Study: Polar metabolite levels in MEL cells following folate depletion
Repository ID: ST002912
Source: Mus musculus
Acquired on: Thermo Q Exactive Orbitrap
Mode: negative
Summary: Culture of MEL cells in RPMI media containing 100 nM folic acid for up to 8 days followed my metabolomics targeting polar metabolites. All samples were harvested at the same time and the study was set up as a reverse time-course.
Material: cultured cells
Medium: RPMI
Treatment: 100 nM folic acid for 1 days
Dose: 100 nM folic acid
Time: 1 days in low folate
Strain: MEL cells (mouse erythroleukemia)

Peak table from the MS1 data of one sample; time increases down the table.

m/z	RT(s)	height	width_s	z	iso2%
408.061	389	7.5e4	23	-	-
191.031	389	6.6e4	20	-	-
221.155	390	6.1e4	26	-	-
343.029	390	5.2e4	22	-	-
306.077	390	4.2e4	7	-	-
114.025	392	1.2e5	53	-	-
171.028	392	1.0e5	12	-	-
156.054	392	6.8e4	26	-	-
249.150	392	5.3e4	26	-	-
156.067	392	5.3e4	31	-	-
109.041	392	4.9e4	42	-	-
112.041	392	4.4e4	28	-	-
99.020	392	4.2e4	22	-	-
103.040	392	3.8e4	9	-	-
255.013	393	2.1e5	71	-	-
127.040	393	3.4e4	10	-	-
115.021	395	4.4e5	19	-	-
100.041	395	5.4e4	22	-	-
128.971	395	5.1e4	9	-	-
280.104	395	4.6e4	17	-	-
89.028	396	3.9e5	12	-	-
89.031	396	8.7e4	24	-	-
270.976	396	8.7e4	13	-	-
122.025	396	5.8e4	27	-	-
113.025	396	3.8e4	39	-	-
192.999	398	1.6e5	66	-	-
220.083	398	8.5e4	22	-	-
131.072	398	6.0e4	29	-	-
210.034	398	5.1e4	28	-	-
222.099	399	2.0e5	16	-	-
121.032	399	4.3e4	53	-	-
221.067	399	3.5e4	26	-	-
352.214	401	4.9e4	32	-	-
140.036	401	3.7e4	17	-	-
394.101	402	4.0e4	9	-	-
125.036	402	3.4e4	36	-	-
211.023	403	7.1e4	12	-	-
254.028	403	5.6e4	12	-	-
192.002	403	3.1e4	13	-	-
170.083	403	3.0e4	27	-	-
157.006	403	2.9e4	19	-	-
237.078	403	2.6e4	9	-	-
154.948	403	2.6e4	16	-	-
91.745	405	3.2e4	19	-	-
191.108	405	2.9e4	18	-	-
114.981	406	6.4e4	50	-	-
233.019	406	5.0e4	27	-	-
270.947	406	3.8e4	13	-	-
340.205	406	3.3e4	21	-	-
129.025	408	7.3e4	13	-	-
117.005	408	7.0e4	19	-	-
123.057	408	5.0e4	20	-	-
277.182	408	3.7e4	19	-	-
386.036	408	3.7e4	19	-	-
389.054	408	3.1e4	13	-	-
257.024	408	2.9e4	15	-	-
209.990	408	2.8e4	20	-	-
503.197	408	2.7e4	17	-	-
273.024	409	3.7e4	37	-	-
314.031	409	2.9e4	9	-	-
251.042	409	2.9e4	13	-	-
316.988	409	2.6e4	20	-	-
164.057	409	2.4e4	24	-	-
150.042	411	2.3e5	9	-	-
156.002	411	8.4e4	45	-	-
243.063	411	7.5e4	21	-	-
202.027	411	4.2e4	30	-	-
251.017	411	3.7e4	30	-	-
279.234	411	3.6e4	16	-	-
85.005	411	2.6e4	16	-	-
254.221	411	2.5e4	20	-	-
118.023	411	2.4e4	25	-	-
156.999	412	4.6e4	55	-	-
173.026	412	2.7e4	16	-	-
220.179	412	2.5e4	16	-	-
233.043	414	3.9e4	14	-	-
261.007	414	3.0e4	10	-	-
258.922	414	2.8e4	24	-	-
150.002	414	2.7e4	9	-	-
154.051	414	2.7e4	13	-	-
127.040	414	2.7e4	22	-	-
164.979	415	4.8e4	32	-	-
158.971	415	2.9e4	12	-	-
271.106	415	2.8e4	12	-	-
125.900	417	7.8e4	22	-	-
135.045	417	2.8e4	17	-	-
234.984	418	8.2e4	37	-	-
134.048	418	3.6e4	23	-	-
204.971	418	3.1e4	29	-	-
383.035	418	2.5e4	15	-	-
185.119	418	2.3e4	16	-	-
242.967	419	3.1e4	27	-	-
253.998	419	2.9e4	11	-	-
418.131	419	2.7e4	12	-	-
87.009	421	3.5e5	17	-	-
156.991	421	1.4e5	30	-	-
179.015	421	5.6e4	29	-	-
203.024	421	4.8e4	16	-	-
417.573	421	4.8e4	13	-	-
233.078	423	9.6e4	24	-	-
272.027	423	8.4e4	61	-	-
117.005	423	8.1e4	29	-	-
240.970	423	6.9e4	20	-	-
272.039	423	6.8e4	64	-	-
296.074	423	5.1e4	15	-	-
227.093	423	3.8e4	35	-	-
274.021	423	2.6e4	22	-	-
143.035	423	2.6e4	19	-	-
269.027	423	2.4e4	9	-	-
217.004	426	4.6e5	23	1	-
174.993	426	4.1e5	27	1	-
217.083	426	4.0e5	13	1	-
201.026	426	3.7e5	26	-	-
99.007	426	3.5e5	56	-	-
147.947	426	7.3e4	27	-	-
122.025	426	4.8e4	24	-	-
221.025	426	4.2e4	17	-	-
234.976	426	3.5e4	32	-	-
255.001	426	3.1e4	13	-	-
122.086	428	4.2e5	7	-	-
132.982	428	3.8e5	41	-	-
159.015	428	1.4e5	34	-	-
322.115	428	6.9e4	9	-	-
232.021	428	3.8e4	9	-	-
127.052	428	2.6e4	15	-	-
292.032	430	4.5e5	50	-	-
100.004	430	4.5e5	22	-	-
279.063	430	3.7e5	12	-	-
72.993	430	2.7e5	116	-	-
319.079	430	2.5e5	9	1	-
213.013	430	1.6e5	9	-	-
210.039	430	1.2e5	9	-	-
263.016	430	7.2e4	59	-	-
254.034	430	6.4e4	36	-	-
143.047	430	5.8e4	21	-	-
127.898	430	5.4e4	77	-	-
134.865	430	2.8e4	25	-	-
199.098	430	2.4e4	9	-	-
347.038	433	4.2e5	9	-	-
111.020	433	4.0e5	9	-	-
150.018	433	3.8e5	9	-	-
187.073	433	2.9e5	9	-	-
171.067	433	2.5e5	11	-	-
116.036	433	2.3e5	14	-	-
134.050	433	1.7e5	9	-	-
189.041	433	1.6e5	9	-	-
207.052	433	1.5e5	55	-	-
129.032	433	1.4e5	9	-	-
203.104	433	1.4e5	9	-	-
175.062	433	1.2e5	11	-	-
74.025	433	9.6e4	16	-	-
254.030	433	9.1e4	15	-	-
247.046	433	9.0e4	9	-	-
137.036	433	8.9e4	14	-	-
126.020	433	8.4e4	11	-	-
271.042	433	6.9e4	20	-	-
104.036	433	6.4e4	11	-	-
324.035	433	5.2e4	18	-	-
157.051	433	4.2e4	26	-	-
158.083	433	3.7e4	47	-	-
169.088	433	3.5e4	34	-	-
300.018	433	3.3e4	18	-	-
253.032	435	5.0e5	40	-	-
136.041	435	3.3e5	9	-	-
270.102	435	2.3e5	57	-	-
146.966	435	2.1e5	11	-	-
125.900	435	1.4e5	9	-	-
259.130	435	1.2e5	9	-	-
187.025	435	1.2e5	9	-	-
140.987	435	1.2e5	9	-	-
121.082	435	1.0e5	11	-	-
219.015	435	9.6e4	14	-	-
280.069	435	9.5e4	14	-	-
344.041	435	9.3e4	9	-	-
275.998	435	8.8e4	11	-	-
202.013	435	5.5e4	9	-	-
124.041	435	4.8e4	62	-	-
291.036	435	4.0e4	9	-	-
149.945	435	3.8e4	9	-	-
176.029	435	3.6e4	23	-	-
160.062	435	3.0e4	14	-	-
75.009	437	5.0e5	11	-	-
113.036	437	3.7e5	11	-	-
123.902	437	3.3e5	113	-	-
254.005	437	7.1e4	37	-	-
130.932	437	7.0e4	11	-	-
183.987	437	6.9e4	14	-	-
116.935	437	6.7e4	57	-	-
408.048	437	6.0e4	18	-	-
137.004	437	5.2e4	11	-	-
216.033	437	4.7e4	9	-	-
242.080	437	4.4e4	9	-	-
257.968	437	3.2e4	25	-	-
212.835	437	3.1e4	18	-	-
213.997	437	3.0e4	14	-	-
213.078	437	2.8e4	32	-	-
114.936	439	1.3e5	67	-	-
281.016	439	1.0e5	30	-	-
367.053	439	7.5e4	67	-	-
167.058	439	5.4e4	11	-	-
331.043	439	4.8e4	9	-	-
142.015	439	4.5e4	9	-	-
284.268	439	4.4e4	14	-	-
156.067	439	3.5e4	9	-	-
187.098	442	2.5e5	21	-	-
384.062	442	1.3e5	23	-	-
191.011	442	1.2e5	9	-	-
240.111	442	1.1e5	18	-	-
164.058	442	1.1e5	16	-	-
238.095	442	8.6e4	16	-	-
159.030	442	8.1e4	11	-	-
389.054	442	5.3e4	27	-	-
118.999	442	4.9e4	11	-	-
353.038	442	4.7e4	14	-	-
166.044	442	4.3e4	11	-	-
173.958	442	4.0e4	14	-	-
128.971	442	3.9e4	51	-	-
234.044	442	3.8e4	9	-	-
290.946	442	3.6e4	9	-	-
80.012	442	3.4e4	25	-	-
459.328	442	3.3e4	14	-	-
221.082	442	3.2e4	18	-	-
144.067	442	3.2e4	11	-	-
141.020	442	3.0e4	11	-	-
173.057	444	4.8e5	14	-	-
193.024	444	3.0e5	62	-	-
372.972	444	2.3e5	62	-	-
129.024	444	1.1e5	11	-	-
191.027	444	1.0e5	9	-	-
290.100	444	7.1e4	11	-	-
191.032	444	6.3e4	9	-	-
151.002	444	5.6e4	69	-	-
207.013	444	5.1e4	30	-	-
168.051	444	4.8e4	39	-	-
340.204	444	4.6e4	11	-	-
191.091	444	4.4e4	16	-	-
86.025	444	2.7e4	14	-	-
116.960	446	3.1e5	30	-	-
390.038	446	2.8e5	30	-	-
194.992	446	2.8e5	71	-	-
114.060	446	1.9e5	16	-	-
114.060	446	1.7e5	16	-	-
213.002	446	1.6e5	71	-	-
129.025	446	1.1e5	11	-	-
115.053	446	1.1e5	16	-	-
212.018	446	9.7e4	71	-	-
114.062	446	8.1e4	16	-	-
114.096	446	7.8e4	16	-	-
113.996	446	7.5e4	14	-	-
112.041	446	6.7e4	14	-	-
114.089	446	6.5e4	9	-	-
282.253	446	5.4e4	23	-	-
371.976	446	4.9e4	44	-	-
114.050	446	4.6e4	14	-	-
213.187	446	4.2e4	11	-	-
117.056	446	4.2e4	18	-	-
172.047	446	4.0e4	14	-	-
169.087	446	3.2e4	11	-	-
129.059	446	3.1e4	16	-	-
363.022	446	2.7e4	9	-	-
114.064	446	2.6e4	9	-	-
390.050	449	2.3e5	32	-	-
373.023	449	2.1e5	16	-	-
293.998	449	1.3e5	30	-	-
126.905	449	1.1e5	9	-	-
142.051	449	7.9e4	27	-	-
261.006	449	6.2e4	23	-	-
170.083	449	5.5e4	28	-	-
119.067	449	5.3e4	11	-	-
157.051	449	4.6e4	32	-	-
168.955	449	4.2e4	21	-	-
365.056	449	4.0e4	14	-	-
235.122	449	3.8e4	30	-	-
125.036	449	2.9e4	14	-	-
242.104	449	2.4e4	11	-	-
784.156	451	2.8e5	23	1	-
391.573	451	2.8e5	16	-	-
392.037	451	1.4e5	27	-	-
217.017	451	1.3e5	34	-	-
230.079	451	1.1e5	16	-	-
101.061	451	8.5e4	87	-	-
372.027	451	7.0e4	14	-	-
376.120	451	6.8e4	16	-	-
114.016	451	6.7e4	16	-	-
187.109	451	5.4e4	11	-	-
190.932	451	4.1e4	30	-	-
131.072	451	4.1e4	32	-	-
192.046	451	3.3e4	11	-	-
235.027	451	3.1e4	14	-	-
123.057	451	2.9e4	9	-	-
384.098	451	2.7e4	9	-	-
160.950	453	1.1e5	76	-	-
137.987	453	7.1e4	16	-	-
267.234	453	5.8e4	30	-	-
173.027	453	4.7e4	21	-	-
269.213	453	4.3e4	37	-	-
163.113	453	4.0e4	11	-	-
219.015	453	3.9e4	9	-	-
343.030	453	3.7e4	16	-	-
127.077	453	3.7e4	21	-	-
189.041	453	3.5e4	14	-	-
134.865	453	3.4e4	9	-	-
405.049	453	3.1e4	9	-	-
237.077	453	2.6e4	9	-	-
265.149	455	1.4e5	85	-	-
127.999	455	1.3e5	25	-	-
125.900	455	1.1e5	14	-	-
207.052	455	6.0e4	9	-	-
156.067	455	5.7e4	55	-	-
72.970	455	5.7e4	74	-	-
191.108	455	5.2e4	18	-	-
166.997	455	5.1e4	27	-	-
128.981	455	3.5e4	60	-	-
133.087	455	3.4e4	11	-	-
130.931	455	3.2e4	18	-	-
185.119	455	2.8e4	14	-	-
137.941	458	8.1e4	78	-	-
309.173	458	6.0e4	62	-	-
166.023	458	4.9e4	60	-	-
233.155	458	4.7e4	46	-	-
163.041	458	4.0e4	11	-	-
129.068	458	3.5e4	44	-	-
407.064	458	3.4e4	25	-	-
192.973	458	3.4e4	11	-	-
146.025	458	3.2e4	9	-	-
169.088	458	3.1e4	11	-	-
236.025	458	2.6e4	11	-	-
202.049	460	3.4e5	16	1	-
212.076	460	2.8e5	25	-	-
189.091	460	2.7e5	14	-	-
186.087	460	2.7e5	16	-	-
135.945	460	2.4e5	74	-	-
372.095	460	6.9e4	9	-	-
218.023	460	6.3e4	14	-	-
423.060	460	6.1e4	34	-	-
376.067	460	5.9e4	14	-	-
228.051	460	5.8e4	16	-	-
284.268	460	5.0e4	55	-	-
120.067	460	4.9e4	14	-	-
349.031	460	4.6e4	9	-	-
185.083	460	4.2e4	46	-	-
354.084	460	4.1e4	14	-	-
429.153	460	3.6e4	18	-	-
325.167	460	3.5e4	21	-	-
181.064	460	3.3e4	9	-	-
86.025	460	3.1e4	11	-	-
365.056	460	2.8e4	28	-	-
118.958	460	2.7e4	11	-	-
184.062	460	2.5e4	9	-	-
336.328	462	1.3e5	74	-	-
179.036	462	4.8e4	14	-	-
242.042	462	4.3e4	14	-	-
216.016	462	4.2e4	14	-	-
201.077	462	4.1e4	39	-	-
213.187	462	3.5e4	30	-	-
93.035	462	3.4e4	51	-	-
164.029	462	2.5e4	9	-	-
100.988	462	2.4e4	11	-	-
420.146	465	3.2e5	30	1	-
261.062	465	2.4e5	18	-	-
125.900	465	9.3e4	9	-	-
191.011	465	9.1e4	14	-	-
107.934	465	5.4e4	48	-	-
140.072	465	4.6e4	21	-	-
134.865	465	4.0e4	16	-	-
238.128	465	4.0e4	48	-	-
249.150	465	3.7e4	30	-	-
237.077	465	2.6e4	9	-	-
253.145	465	2.4e4	9	-	-
191.091	465	2.3e4	16	-	-
401.059	467	4.9e5	81	-	-
204.088	467	3.9e5	21	-	-
348.030	467	1.5e5	64	-	-
392.049	467	1.2e5	71	-	-
297.047	467	8.7e4	18	-	-
162.041	467	8.6e4	76	-	-
387.020	467	7.5e4	71	-	-
140.979	467	5.5e4	64	-	-
152.535	467	5.4e4	21	-	-
412.111	467	4.7e4	30	-	-
187.062	467	4.1e4	60	-	-
155.072	467	3.6e4	30	-	-
149.046	467	3.4e4	9	-	-
96.978	469	2.8e5	37	-	-
144.976	469	2.7e5	78	-	-
362.104	469	7.9e4	14	-	-
305.033	469	6.9e4	18	-	-
159.067	469	4.5e4	14	-	-
239.129	469	4.1e4	12	-	-
106.023	469	4.0e4	9	-	-
117.056	469	3.6e4	42	-	-
419.069	469	3.6e4	37	-	-
303.037	469	3.4e4	18	-	-
293.013	469	3.3e4	30	-	-
140.036	469	2.7e4	21	-	-
242.104	469	2.4e4	14	-	-
80.965	471	8.1e4	71	-	-
259.130	471	5.8e4	21	-	-
433.196	471	4.8e4	18	-	-
274.020	471	3.6e4	9	-	-
